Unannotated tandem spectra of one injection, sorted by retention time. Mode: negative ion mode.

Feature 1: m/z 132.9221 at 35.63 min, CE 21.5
69.9382 8
100.9321 5
115.9193 100
116.9190 4
132.9221 19

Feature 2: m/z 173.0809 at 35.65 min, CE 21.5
76.9573 7
111.0802 65
112.9841 7
173.0809 100

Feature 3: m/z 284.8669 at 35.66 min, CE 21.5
85.0585 2
112.9843 13
158.8895 8
252.8768 100
257.8301 2
284.8671 5

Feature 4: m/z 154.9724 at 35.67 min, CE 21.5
58.9900 12
60.9856 24
68.9942 20
83.0488 2
101.0087 2
101.0364 3
111.0435 2
111.0798 4
112.9842 100
122.8929 2
154.9720 3

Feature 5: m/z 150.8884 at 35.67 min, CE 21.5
52.0005 4
93.0330 12
107.0484 4
118.8984 100
119.8979 5
150.8885 35

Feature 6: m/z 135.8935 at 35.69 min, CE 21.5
53.8423 5
58.3698 5
65.3241 4
70.6261 11
70.6303 28
71.2087 4
95.5042 4
97.2644 5
97.9462 5
106.8680 5
107.5808 4
108.3179 4
128.7215 4
135.8934 100

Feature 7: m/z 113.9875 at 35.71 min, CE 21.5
57.0330 4
59.0486 6
68.9942 100
69.9975 88
97.9298 7
113.9876 17

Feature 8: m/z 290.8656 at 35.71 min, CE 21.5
164.8880 9
258.8755 100
290.8644 5

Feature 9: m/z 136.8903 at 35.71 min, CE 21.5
62.9325 1
93.0330 5
93.0442 4
136.8904 100

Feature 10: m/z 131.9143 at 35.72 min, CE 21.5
69.1463 3
70.3531 14
70.3574 5
85.7893 2
97.2660 3
99.9243 13
100.9320 6
115.9193 100
121.2041 2

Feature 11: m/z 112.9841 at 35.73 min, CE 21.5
59.0487 2
68.9942 100
112.9841 10

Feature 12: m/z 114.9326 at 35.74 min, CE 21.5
68.9942 34
97.9299 9
99.9243 32
114.9326 100

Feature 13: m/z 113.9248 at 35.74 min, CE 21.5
57.0329 4
59.0487 4
68.9942 100
69.9975 92
97.9295 7
113.9247 50

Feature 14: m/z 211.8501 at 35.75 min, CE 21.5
52.9872 3
104.1361 2
118.9227 20
137.0630 3
179.8581 100
180.8579 33
211.8479 13

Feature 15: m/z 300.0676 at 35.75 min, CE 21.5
68.9941 8
112.9842 100
187.9405 10
211.9393 10
243.9290 8
255.9291 23

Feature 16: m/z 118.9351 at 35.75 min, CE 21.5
60.0686 16
100.9246 100
101.9224 30

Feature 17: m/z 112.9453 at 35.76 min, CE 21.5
68.9942 100

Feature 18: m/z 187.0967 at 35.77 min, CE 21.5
72.9849 3
99.9244 4
115.9192 6
125.0958 46
142.8966 19
143.8977 25
144.9218 3
158.8917 23
159.8924 38
180.9016 3
187.0968 100

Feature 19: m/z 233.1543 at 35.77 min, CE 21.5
100.9247 2
112.9841 6
137.0024 2
138.9985 21
157.8842 6
158.8822 2
158.8926 5
158.9303 2
159.8929 7
188.9413 7
200.9393 26
201.9400 30
233.1542 100

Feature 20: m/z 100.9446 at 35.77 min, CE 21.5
70.9867 8
70.9909 5
100.9445 100

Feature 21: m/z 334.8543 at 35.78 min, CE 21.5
99.8821 4
167.2021 4
195.8237 4
233.0806 4
243.8195 4
244.8229 100
273.0941 4

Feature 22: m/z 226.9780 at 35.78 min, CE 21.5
68.9942 7
112.9841 100

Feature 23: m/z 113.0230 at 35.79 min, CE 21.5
68.9942 100

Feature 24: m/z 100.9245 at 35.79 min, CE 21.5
53.0053 2
100.9244 100

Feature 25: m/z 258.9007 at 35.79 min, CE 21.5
99.9246 3
100.1174 2
118.9533 2
164.8882 29
174.1428 3
195.1661 3
200.8580 100
217.8636 3

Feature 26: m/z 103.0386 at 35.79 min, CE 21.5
57.0330 100
59.0486 28
103.0386 22

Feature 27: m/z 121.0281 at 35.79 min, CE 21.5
61.9664 3
94.0281 4
121.0281 100

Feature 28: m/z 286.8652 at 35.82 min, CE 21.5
112.9841 7
139.0262 3
158.9495 2
160.8877 11
254.8751 100
283.0983 3
286.8658 4

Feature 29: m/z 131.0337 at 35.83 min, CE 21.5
85.0646 24
87.0437 63
99.9243 61
113.9249 100
131.0338 27

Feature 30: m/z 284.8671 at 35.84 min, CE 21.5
70.0725 10
70.0768 8
112.9842 12
158.8891 11
252.8767 100
284.8670 2

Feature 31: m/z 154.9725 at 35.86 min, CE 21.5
58.9899 10
60.9856 27
68.9942 23
111.0802 4
112.9842 100
154.9721 4

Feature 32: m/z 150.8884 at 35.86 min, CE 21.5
91.8927 5
93.0330 7
107.0492 5
118.8983 100
150.8884 38

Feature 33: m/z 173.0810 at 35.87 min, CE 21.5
59.0121 5
69.0962 100
111.0801 47
137.9695 4
173.0809 67

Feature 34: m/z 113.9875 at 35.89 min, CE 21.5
57.0330 4
59.0486 6
68.9942 100
69.9975 90
97.9296 6
113.9876 23

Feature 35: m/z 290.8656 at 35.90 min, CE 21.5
164.8876 11
258.8470 3
258.8755 100
258.9041 2
290.8656 3

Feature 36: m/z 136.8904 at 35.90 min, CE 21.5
93.0330 5
93.0441 6
136.8904 100

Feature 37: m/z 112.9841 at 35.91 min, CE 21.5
59.0487 2
68.9942 100
112.9841 11

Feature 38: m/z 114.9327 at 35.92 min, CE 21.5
54.9964 2
59.0486 2
68.9942 48
97.9299 11
99.9242 33
114.9326 100

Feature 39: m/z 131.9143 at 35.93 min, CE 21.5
96.8541 2
99.9243 9
100.9325 6
115.9193 100

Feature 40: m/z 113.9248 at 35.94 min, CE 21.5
57.0329 2
59.0486 5
68.9942 100
69.9975 85
70.9312 10
70.9350 4
97.9298 4
113.9249 43

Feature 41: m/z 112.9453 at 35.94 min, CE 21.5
68.9942 100

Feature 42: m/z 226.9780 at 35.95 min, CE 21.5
68.9942 8
112.9841 100

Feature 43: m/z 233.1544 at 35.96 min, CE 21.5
112.9841 6
138.9987 20
157.8842 6
158.8842 6
158.8940 4
159.8928 6
165.1299 2
176.9419 2
188.9419 5
200.9391 26
201.9400 31
233.1543 100

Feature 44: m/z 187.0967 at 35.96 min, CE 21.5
67.9447 3
68.9658 3
92.9976 4
99.9243 6
115.9194 5
125.0956 42
142.8969 22
143.8976 30
158.8921 31
159.8926 35
187.0966 100

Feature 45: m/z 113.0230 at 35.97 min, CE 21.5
68.9942 100

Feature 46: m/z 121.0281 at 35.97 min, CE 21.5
60.9320 3
70.8888 5
70.8931 11
121.0281 100

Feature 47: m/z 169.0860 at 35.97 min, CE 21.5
51.0330 4
125.0958 100
134.0409 4
167.1328 5
169.0861 29

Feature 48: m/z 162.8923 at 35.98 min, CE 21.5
72.1020 2
101.9228 5
101.9290 3
112.9802 2
115.0084 2
118.9909 5
119.0495 3
154.0203 2
162.8924 100

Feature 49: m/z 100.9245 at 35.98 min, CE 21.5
56.9126 2
100.9244 100

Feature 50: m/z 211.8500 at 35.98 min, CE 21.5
118.9228 19
128.1633 2
179.8582 100
180.8580 31
211.8479 14

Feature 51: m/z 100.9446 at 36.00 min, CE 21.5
67.9947 2
86.0174 2
100.9445 100

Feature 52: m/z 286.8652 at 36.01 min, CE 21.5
73.9290 3
84.8752 3
87.0676 3
94.9207 3
112.9840 11
150.8885 4
160.8877 10
254.8751 100
255.8770 3
286.8661 5

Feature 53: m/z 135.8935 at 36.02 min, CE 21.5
51.8698 5
53.1258 6
70.6804 5
71.1923 5
71.1998 22
71.2036 11
81.4704 6
90.9349 7
115.5764 5
135.8934 100

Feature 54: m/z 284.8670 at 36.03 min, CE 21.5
112.9842 10
158.8890 8
252.8769 100
284.8662 3

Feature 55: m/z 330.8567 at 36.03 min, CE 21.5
112.9840 7
156.8941 6
240.8246 100
301.2098 6
314.1100 5
328.6982 5

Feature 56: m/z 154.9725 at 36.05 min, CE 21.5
58.9899 11
60.9856 27
68.9942 16
71.0528 9
111.0802 3
112.9842 100

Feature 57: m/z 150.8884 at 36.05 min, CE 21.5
60.9966 5
93.0329 8
103.9835 6
107.0490 6
118.8984 100
124.9171 6
150.8884 38

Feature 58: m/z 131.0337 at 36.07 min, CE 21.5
85.0641 36
87.0436 71
99.9244 69
113.9249 100
131.0338 40

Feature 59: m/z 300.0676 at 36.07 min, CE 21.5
112.9841 100
187.9404 12
197.0008 5
211.9390 8
224.7613 5
231.9306 15
255.9283 19
288.6824 5

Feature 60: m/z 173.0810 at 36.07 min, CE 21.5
59.0123 11
60.0684 6
97.9140 5
109.9854 6
111.0800 51
112.9840 16
119.9901 7
126.1707 7
155.0705 7
173.0810 100

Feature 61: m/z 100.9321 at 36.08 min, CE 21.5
70.9112 4
70.9154 3
100.9320 100

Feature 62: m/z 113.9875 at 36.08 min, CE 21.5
57.0329 3
59.0486 5
68.9942 100
69.9976 87
97.9299 6
113.9876 20

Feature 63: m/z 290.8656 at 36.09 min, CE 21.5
164.8879 12
258.8755 100
290.8652 3

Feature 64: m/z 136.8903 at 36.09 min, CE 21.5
66.0457 2
93.0329 7
93.0443 6
136.8904 100

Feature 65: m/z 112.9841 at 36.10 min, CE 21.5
68.9942 100
112.9841 9

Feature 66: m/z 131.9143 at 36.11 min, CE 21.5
63.9079 3
71.0017 13
75.0022 3
99.9242 12
100.9322 6
115.9193 100

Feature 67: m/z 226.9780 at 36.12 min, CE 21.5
68.9942 7
112.9841 100

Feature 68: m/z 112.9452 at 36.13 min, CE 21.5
68.9942 100

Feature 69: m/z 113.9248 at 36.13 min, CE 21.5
57.0330 4
59.0486 4
68.9942 100
69.9975 84
97.9298 5
113.9249 39

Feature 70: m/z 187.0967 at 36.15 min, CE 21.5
68.0757 3
73.0169 3
77.0670 3
99.9244 4
115.9190 4
125.0958 44
142.8968 17
143.8973 21
158.8920 24
159.8924 31
187.0967 100

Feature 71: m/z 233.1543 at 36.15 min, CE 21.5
112.9839 7
137.0031 2
138.9985 24
155.0486 2
157.8842 8
158.8834 3
158.8925 6
159.8925 8
188.9419 7
200.9392 28
201.9402 29
233.1543 100

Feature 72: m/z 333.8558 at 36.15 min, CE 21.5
79.0592 4
131.8753 4
139.8977 5
197.9615 7
219.8444 6
242.8158 7
243.8237 100
327.8037 5

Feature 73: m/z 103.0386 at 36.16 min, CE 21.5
57.0330 100
59.0487 25
100.9242 11
103.0387 15

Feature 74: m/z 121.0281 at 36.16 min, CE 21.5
70.0428 2
71.1935 14
121.0281 100

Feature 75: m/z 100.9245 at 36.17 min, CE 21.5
67.0794 2
70.0139 28
100.9244 100

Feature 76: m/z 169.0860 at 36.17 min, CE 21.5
70.9324 24
70.9357 6
71.0486 5
81.8962 4
119.1205 5
125.0957 100
169.0858 34

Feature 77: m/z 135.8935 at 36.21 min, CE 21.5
59.0803 5
71.1928 6
71.1997 25
71.2036 16
79.4886 6
94.3012 5
102.8293 5
130.6751 6
135.8935 100

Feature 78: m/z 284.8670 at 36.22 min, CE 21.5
112.9843 11
158.8893 8
252.8769 100
284.8663 4

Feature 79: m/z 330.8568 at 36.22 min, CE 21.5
52.4439 6
54.7278 8
71.1955 9
71.1982 11
71.2019 21
71.2053 11
79.8134 6
99.4301 6
185.6405 6
240.8246 100
300.9296 6

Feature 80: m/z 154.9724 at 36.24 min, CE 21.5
58.9899 12
60.9855 21
68.9941 15
111.0436 3
112.9841 100
154.9734 3

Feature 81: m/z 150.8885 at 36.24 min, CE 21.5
59.0387 5
93.0329 6
107.0485 6
118.8983 100
150.8882 30

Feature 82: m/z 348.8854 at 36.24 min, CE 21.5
52.4281 5
60.8227 5
70.7691 5
71.1988 10
71.2027 15
93.3052 5
135.4874 6
163.5039 5
212.9101 100
249.1195 6
345.5055 6

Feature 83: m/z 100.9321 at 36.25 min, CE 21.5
99.9242 30
100.9244 51
100.9320 100
100.9445 51

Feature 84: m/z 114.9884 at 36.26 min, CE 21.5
68.9942 82
71.0122 5
97.9298 23
99.9243 100
114.9884 6

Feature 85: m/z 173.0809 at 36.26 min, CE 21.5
59.0121 7
78.9531 9
111.0801 63
112.9839 13
127.1117 6
145.0858 8
173.0808 100

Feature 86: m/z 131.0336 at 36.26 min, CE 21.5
87.0436 73
99.9243 63
113.9246 100
131.0336 30

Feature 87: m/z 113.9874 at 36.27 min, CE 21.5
57.0328 3
59.0485 6
68.9942 100
69.9975 92
97.9297 7
106.9484 2
113.9875 26

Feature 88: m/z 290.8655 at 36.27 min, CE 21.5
164.8878 11
258.8755 100
290.8658 3

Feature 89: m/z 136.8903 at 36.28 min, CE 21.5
85.8642 2
93.0330 11
93.0444 4
105.1307 2
136.8904 100

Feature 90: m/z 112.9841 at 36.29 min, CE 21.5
68.9942 100
112.9841 10

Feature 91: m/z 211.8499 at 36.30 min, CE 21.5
118.9228 27
179.8582 100
180.8582 47
211.8489 16

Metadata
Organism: Solanum lycopersicum
MS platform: Thermo Q Exactive Plus Orbitrap
Strain: Moneymaker
Method: C30 reversed phase, negative mode
Extract: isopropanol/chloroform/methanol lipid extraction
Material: roots
Treatment: hypoxia (48 h waterlogging)
Run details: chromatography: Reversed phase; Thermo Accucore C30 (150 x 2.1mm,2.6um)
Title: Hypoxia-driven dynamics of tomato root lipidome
